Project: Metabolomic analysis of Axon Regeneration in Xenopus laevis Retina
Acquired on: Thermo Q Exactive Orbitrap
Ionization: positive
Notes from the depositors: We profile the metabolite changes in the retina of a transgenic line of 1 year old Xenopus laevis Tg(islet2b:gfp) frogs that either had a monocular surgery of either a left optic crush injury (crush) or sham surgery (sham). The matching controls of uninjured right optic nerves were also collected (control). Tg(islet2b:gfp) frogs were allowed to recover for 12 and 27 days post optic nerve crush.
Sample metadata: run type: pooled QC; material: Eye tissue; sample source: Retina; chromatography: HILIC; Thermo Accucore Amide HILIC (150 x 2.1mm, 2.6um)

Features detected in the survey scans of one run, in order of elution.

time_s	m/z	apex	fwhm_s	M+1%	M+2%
756	88.1126	2.1e5	4	5	-
756	279.0837	2.1e5	4	16	12
756	75.1005	2.0e5	4	-	-
756	360.3621	1.7e5	4	22	-
756	217.1046	1.7e5	4	-	-
756	125.1075	1.6e5	4	-	-
756	111.0920	1.5e5	4	-	-
756	308.2429	1.4e5	4	16	-
756	261.1307	1.4e5	4	7	-
756	146.1175	1.4e5	4	-	-
756	305.1569	1.4e5	4	-	-
756	203.1754	1.3e5	4	9	-
756	95.0609	1.3e5	4	-	-
756	215.1253	1.3e5	4	10	-
756	371.0920	1.2e5	4	21	8
756	146.9803	1.2e5	4	-	-
756	127.1231	1.2e5	4	-	-
756	167.1543	1.2e5	4	-	-
756	103.0951	1.1e5	4	-	-
756	268.2116	1.1e5	4	-	-
756	296.2429	1.1e5	4	11	-
756	196.2059	1.0e5	4	18	-
756	255.1565	9.7e4	4	-	-
756	226.9513	9.3e4	4	-	-
756	130.1591	9.3e4	4	-	-
756	387.0869	9.1e4	4	21	-
756	271.1514	8.2e4	4	-	-
756	74.0720	7.8e4	4	-	-
756	318.2919	7.6e4	4	10	36
756	349.1830	7.6e4	4	-	-
756	495.0902	7.4e4	4	28	-
756	87.1004	7.3e4	4	-	-
756	296.2946	7.2e4	4	27	-
756	251.1851	7.2e4	4	13	-
756	479.0953	7.1e4	4	27	-
756	182.1903	7.0e4	4	11	-
756	493.3134	6.8e4	4	30	-
766	263.0887	1.4e6	4	19	5
766	105.1107	1.3e6	4	-	-
766	113.1076	1.3e6	5	6	-
766	352.1822	1.3e6	4	24	2
766	83.0610	1.3e6	4	-	-
766	332.3308	1.2e6	4	25	3
766	279.0931	1.1e6	4	19	-
766	353.1450	9.1e5	4	25	3
766	304.2996	8.7e5	4	21	1
766	298.3102	8.2e5	4	18	-
766	256.2996	7.7e5	4	17	-
766	88.1126	7.1e5	4	-	-
766	277.1139	7.1e5	4	17	-
766	324.1509	7.0e5	4	19	-
766	282.3153	6.9e5	4	18	7
766	331.2088	6.0e5	5	16	-
766	75.1005	5.9e5	5	-	-
766	313.1982	5.5e5	5	20	-
766	95.0609	5.3e5	5	-	-
766	79.9903	5.2e5	5	-	-
766	300.3258	4.3e5	4	15	-
766	279.0837	4.0e5	4	18	11
766	144.9821	3.7e5	5	-	-
766	360.3621	3.2e5	4	24	-
766	111.0920	3.1e5	5	-	-
766	337.1461	2.9e5	4	20	-
766	305.1568	2.7e5	4	11	-
766	146.1175	2.6e5	4	-	-
766	125.1075	2.6e5	4	7	-
766	217.1046	2.5e5	5	11	-
766	106.0460	2.4e5	5	-	-
766	371.0920	2.4e5	4	28	10
766	308.2429	2.3e5	4	14	-
766	261.1307	2.2e5	5	12	-
766	167.1543	1.9e5	4	10	9
766	97.0765	1.8e5	5	-	-
766	130.1591	1.7e5	5	4	-
766	196.2059	1.7e5	5	16	-
766	349.1830	1.7e5	4	14	-
766	87.1004	1.6e5	5	-	-
766	226.9513	1.6e5	5	-	-
766	127.1231	1.6e5	5	-	-
766	387.0868	1.5e5	4	25	-
766	146.9802	1.5e5	12	-	-
766	100.1125	1.5e5	5	-	-
766	182.1903	1.5e5	4	10	-
766	296.2946	1.5e5	4	23	-
766	318.2920	1.5e5	4	19	32
766	81.0454	1.4e5	5	-	-
766	74.0720	1.4e5	5	-	-
766	493.3132	1.4e5	4	20	-
766	479.0954	1.4e5	4	21	10
766	271.1514	1.4e5	5	-	-
766	268.2116	1.3e5	5	15	-
766	203.1754	1.2e5	4	11	-
766	251.1851	1.2e5	4	5	-
766	346.3101	1.2e5	5	27	-
766	495.0902	1.2e5	4	41	18
766	336.2741	1.1e5	4	14	-
766	537.3394	1.1e5	5	27	-
766	393.2091	1.1e5	4	-	-
766	114.1280	1.0e5	5	-	-
766	625.3919	1.0e5	4	32	-
